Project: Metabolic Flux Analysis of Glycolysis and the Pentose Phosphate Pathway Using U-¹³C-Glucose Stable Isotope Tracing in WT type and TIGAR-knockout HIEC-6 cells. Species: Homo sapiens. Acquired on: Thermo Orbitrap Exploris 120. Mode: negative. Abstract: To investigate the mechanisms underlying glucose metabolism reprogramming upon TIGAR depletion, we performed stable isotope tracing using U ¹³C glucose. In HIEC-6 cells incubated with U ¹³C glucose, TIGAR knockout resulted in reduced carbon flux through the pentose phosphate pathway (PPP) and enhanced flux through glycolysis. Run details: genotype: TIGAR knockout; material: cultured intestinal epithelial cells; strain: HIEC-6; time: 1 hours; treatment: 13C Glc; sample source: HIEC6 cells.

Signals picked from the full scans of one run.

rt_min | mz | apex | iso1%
0.39 | 842.5916 | 8.5e5 | 50
0.39 | 91.0301 | 8.2e5 | -
0.39 | 184.9843 | 8.0e5 | -
0.39 | 277.2173 | 6.9e5 | -
0.39 | 90.0098 | 6.7e5 | -
0.39 | 748.5284 | 4.8e5 | -
0.39 | 431.1946 | 3.3e5 | -
0.39 | 200.0120 | 3.3e5 | -
0.39 | 481.1635 | 3.0e5 | -
0.39 | 192.1063 | 2.8e5 | -
0.39 | 422.3276 | 2.7e5 | -
0.39 | 776.5445 | 2.6e5 | -
0.39 | 862.5598 | 2.5e5 | -
0.39 | 562.4899 | 2.0e5 | -
0.39 | 844.6072 | 1.9e6 | 47
0.39 | 299.2016 | 1.1e6 | 18
0.39 | 249.1496 | 1.1e6 | 20
0.39 | 864.5760 | 9.9e5 | 54
0.39 | 201.0710 | 9.1e5 | 21
0.39 | 814.5606 | 7.8e5 | 45
0.39 | 356.2628 | 6.0e5 | 32
0.39 | 353.2098 | 4.7e5 | -
0.39 | 559.4707 | 3.9e5 | -
0.39 | 99.9258 | 3.6e5 | -
0.39 | 802.5599 | 3.6e5 | 59
0.39 | 357.1495 | 3.5e5 | -
0.39 | 764.5231 | 3.3e5 | -
0.39 | 789.5269 | 3.3e5 | 62
0.39 | 419.2391 | 3.2e5 | -
0.39 | 762.5077 | 2.9e5 | -
0.39 | 323.1687 | 2.5e5 | -
0.39 | 786.5288 | 2.0e5 | -
0.39 | 534.4584 | 2.0e5 | -
0.40 | 239.2017 | 1.4e6 | 15
0.40 | 788.5446 | 9.4e5 | 63
0.40 | 370.2785 | 8.2e5 | 38
0.40 | 764.5447 | 5.5e5 | 40
0.40 | 193.0870 | 4.6e5 | -
0.40 | 191.9838 | 3.6e5 | -
0.40 | 556.2679 | 3.0e5 | -
0.40 | 123.0192 | 3.0e5 | -
0.40 | 794.5335 | 3.0e5 | -
0.40 | 891.5946 | 2.8e5 | -
0.40 | 158.0611 | 2.7e5 | -
0.40 | 720.4972 | 2.5e5 | 60
0.40 | 335.2206 | 2.5e5 | -
0.40 | 774.5448 | 2.4e5 | -
0.40 | 769.5216 | 2.4e5 | -
0.40 | 720.5180 | 2.2e5 | -
0.40 | 251.2017 | 1.1e6 | 19
0.40 | 354.2472 | 9.4e5 | 22
0.40 | 746.5131 | 6.8e5 | 50
0.40 | 165.0409 | 6.1e5 | -
0.40 | 722.5341 | 5.9e5 | 39
0.40 | 149.0608 | 4.3e5 | -
0.40 | 722.5129 | 4.1e5 | 57
0.40 | 788.5232 | 3.7e5 | -
0.40 | 149.0096 | 2.8e5 | -
0.40 | 323.2205 | 2.5e5 | -
0.40 | 433.3323 | 2.4e5 | -
0.40 | 748.5496 | 2.3e5 | -
0.40 | 664.4347 | 2.2e5 | -
0.40 | 697.3916 | 2.0e5 | -
0.40 | 218.9862 | 1.9e5 | -
0.40 | 209.1183 | 1.8e5 | -
0.40 | 257.1395 | 1.8e5 | -
0.41 | 791.5637 | 1.3e6 | 29
0.41 | 770.5342 | 1.1e6 | 43
0.41 | 299.2592 | 9.7e5 | 20
0.41 | 342.2471 | 9.3e5 | 22
0.41 | 309.2047 | 6.4e5 | -
0.41 | 249.1860 | 6.2e5 | -
0.41 | 762.5289 | 5.9e5 | 56
0.41 | 299.0264 | 5.6e5 | -
0.41 | 690.4501 | 5.3e5 | 46
0.41 | 295.2281 | 5.1e5 | -
0.41 | 749.5322 | 3.2e5 | -
0.41 | 505.4241 | 3.0e5 | -
0.41 | 580.2680 | 2.6e5 | -
0.41 | 100.9336 | 2.2e5 | -
0.41 | 441.2526 | 2.1e5 | -
0.41 | 445.1869 | 2.0e5 | -
0.41 | 237.1860 | 1.3e6 | 18
0.41 | 275.1687 | 1.3e6 | 18
0.41 | 328.2314 | 7.4e5 | 26
0.41 | 319.2279 | 2.0e5 | -
0.41 | 155.0714 | 1.8e5 | -
0.42 | 365.1394 | 1.1e6 | 23
0.42 | 666.4505 | 7.9e5 | 43
0.42 | 283.1105 | 3.3e5 | -
0.42 | 742.5392 | 2.4e5 | -
0.42 | 85.0295 | 1.8e5 | -
0.42 | 269.2123 | 1.4e6 | 19
0.42 | 195.1390 | 1.3e6 | -
0.42 | 295.1891 | 2.6e5 | -
0.42 | 734.4614 | 2.4e5 | -
0.42 | 309.1531 | 2.4e5 | -
0.42 | 765.5270 | 2.3e5 | -
0.42 | 273.1860 | 2.1e5 | -
0.42 | 283.1373 | 2.0e5 | -
